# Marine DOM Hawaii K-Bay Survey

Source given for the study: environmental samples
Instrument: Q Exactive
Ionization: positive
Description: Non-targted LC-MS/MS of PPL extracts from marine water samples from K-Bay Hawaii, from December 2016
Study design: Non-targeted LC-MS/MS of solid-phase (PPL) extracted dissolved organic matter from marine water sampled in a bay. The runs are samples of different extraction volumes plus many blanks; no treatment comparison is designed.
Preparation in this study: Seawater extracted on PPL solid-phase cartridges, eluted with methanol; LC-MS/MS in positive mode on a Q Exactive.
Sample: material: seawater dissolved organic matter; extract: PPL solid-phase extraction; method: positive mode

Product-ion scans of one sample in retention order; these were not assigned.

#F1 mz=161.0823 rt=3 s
{"data": {"161.082": 100, "120.056": 88, "93.045": 55, "96.044": 26, "121.064": 24, "119.060": 23, "95.060": 23, "134.071": 18, "79.029": 11, "92.050": 11}}

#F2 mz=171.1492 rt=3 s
{"data": {"171.149": 100, "89.071": 75, "83.086": 15, "90.074": 2, "84.089": 1}}

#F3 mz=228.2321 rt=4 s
{"data": {"228.232": 100, "85.649": 2, "104.224": 2, "119.715": 1}}

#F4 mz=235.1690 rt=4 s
{"data": {"235.169": 100, "179.107": 15, "180.111": 2}}

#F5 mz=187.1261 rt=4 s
{"data": {"88.022": 100, "187.126": 64, "83.086": 23, "176.042": 4}}

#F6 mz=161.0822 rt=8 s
{"data": {"161.082": 100, "120.056": 87, "93.045": 60, "121.064": 24, "96.044": 24, "134.071": 17, "119.060": 17, "95.060": 16, "79.029": 12, "92.049": 9}}

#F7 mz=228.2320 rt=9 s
{"data": {"228.232": 100, "87.280": 2, "102.091": 2, "204.642": 2, "81.515": 1, "80.080": 1}}

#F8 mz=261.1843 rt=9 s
{"data": {"261.185": 100, "205.122": 11, "116.053": 3, "149.023": 2, "240.058": 2, "206.124": 2, "158.804": 2}}

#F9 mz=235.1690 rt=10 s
{"data": {"235.169": 100, "179.107": 23, "172.927": 3, "82.045": 3, "80.904": 3}}

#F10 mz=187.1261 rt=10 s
{"data": {"88.022": 100, "187.126": 42, "83.086": 18, "160.005": 4}}

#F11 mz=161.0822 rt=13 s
{"data": {"161.082": 100, "120.056": 80, "93.045": 60, "96.044": 20, "121.064": 20, "119.060": 19, "134.071": 15, "95.060": 15, "79.029": 13, "111.055": 9}}

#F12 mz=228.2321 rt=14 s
{"data": {"228.232": 100, "116.107": 2, "156.924": 2, "209.767": 1}}

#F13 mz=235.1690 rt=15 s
{"data": {"235.169": 100, "179.106": 18, "99.751": 3, "90.485": 3, "225.643": 3, "202.228": 3, "92.239": 3}}

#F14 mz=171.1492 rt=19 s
{"data": {"171.149": 100, "89.071": 74, "83.086": 11, "90.075": 2}}

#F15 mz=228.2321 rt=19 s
{"data": {"228.232": 100, "116.107": 2, "142.034": 2, "124.939": 1, "108.911": 1}}

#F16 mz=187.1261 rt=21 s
{"data": {"88.022": 100, "187.127": 46, "83.086": 18, "148.477": 6, "102.702": 4}}

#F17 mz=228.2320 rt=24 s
{"data": {"228.232": 100, "200.698": 2, "179.347": 2, "148.486": 2, "222.173": 2}}

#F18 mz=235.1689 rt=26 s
{"data": {"235.169": 100, "179.107": 22, "123.044": 3, "95.870": 3}}

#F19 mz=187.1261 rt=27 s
{"data": {"88.022": 100, "187.126": 42, "83.086": 17, "86.397": 4, "92.451": 4, "77.813": 4, "95.852": 4}}

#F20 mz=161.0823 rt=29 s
{"data": {"161.082": 100, "120.056": 48, "93.045": 30, "121.064": 11, "95.061": 10, "119.060": 8, "96.044": 8, "111.056": 6, "134.071": 5, "78.079": 5}}

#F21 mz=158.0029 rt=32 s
{"data": {"125.002": 100, "106.992": 46, "97.008": 42, "128.951": 16, "146.961": 11, "78.997": 10, "135.945": 8, "153.956": 6, "125.961": 4, "90.948": 4}}

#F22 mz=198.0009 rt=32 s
{"data": {"174.985": 100, "125.003": 46, "198.001": 33, "158.003": 24, "106.992": 22, "176.013": 15, "156.975": 8, "97.008": 6, "175.984": 6, "179.990": 4}}

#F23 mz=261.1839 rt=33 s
{"data": {"238.916": 100, "200.937": 77, "256.927": 71, "219.985": 56, "261.185": 55, "218.984": 48, "220.980": 42, "228.932": 42, "199.940": 39, "84.960": 36}}

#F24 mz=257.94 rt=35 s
{"data": {"234.919": 100, "234.960": 39, "216.951": 36, "84.960": 33, "235.921": 22, "252.934": 16, "196.944": 16, "206.926": 10, "224.939": 10, "235.962": 9}}

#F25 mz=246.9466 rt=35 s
{"data": {"223.931": 100, "224.927": 36, "90.977": 16, "246.945": 4, "195.936": 4, "205.920": 3, "241.941": 3, "84.960": 3, "124.087": 2, "191.913": 2}}

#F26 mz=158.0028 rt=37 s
{"data": {"125.002": 100, "106.992": 47, "97.008": 40, "78.997": 10, "117.990": 2, "128.951": 2, "148.018": 2, "158.003": 2, "126.006": 2, "136.001": 2}}

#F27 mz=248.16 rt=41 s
{"data": {"231.113": 100, "231.148": 30, "166.867": 18, "230.117": 16, "203.120": 8, "217.097": 8, "216.090": 7, "230.153": 7, "231.075": 6, "204.102": 5}}

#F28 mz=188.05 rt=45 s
{"data": {"165.034": 100, "97.008": 71, "147.023": 43, "148.018": 34, "174.985": 29, "130.008": 23, "125.003": 15, "78.997": 13, "170.990": 12, "120.024": 12}}

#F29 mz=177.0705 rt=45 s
{"data": {"137.039": 100, "97.008": 27, "155.005": 10, "137.990": 10, "119.028": 10, "128.951": 7, "153.937": 6, "78.997": 6, "120.024": 5, "113.964": 5}}

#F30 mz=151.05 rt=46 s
{"data": {"111.023": 100, "137.039": 79, "97.008": 61, "137.990": 31, "128.019": 26, "138.034": 25, "107.960": 23, "128.989": 19, "120.024": 19, "100.024": 13}}
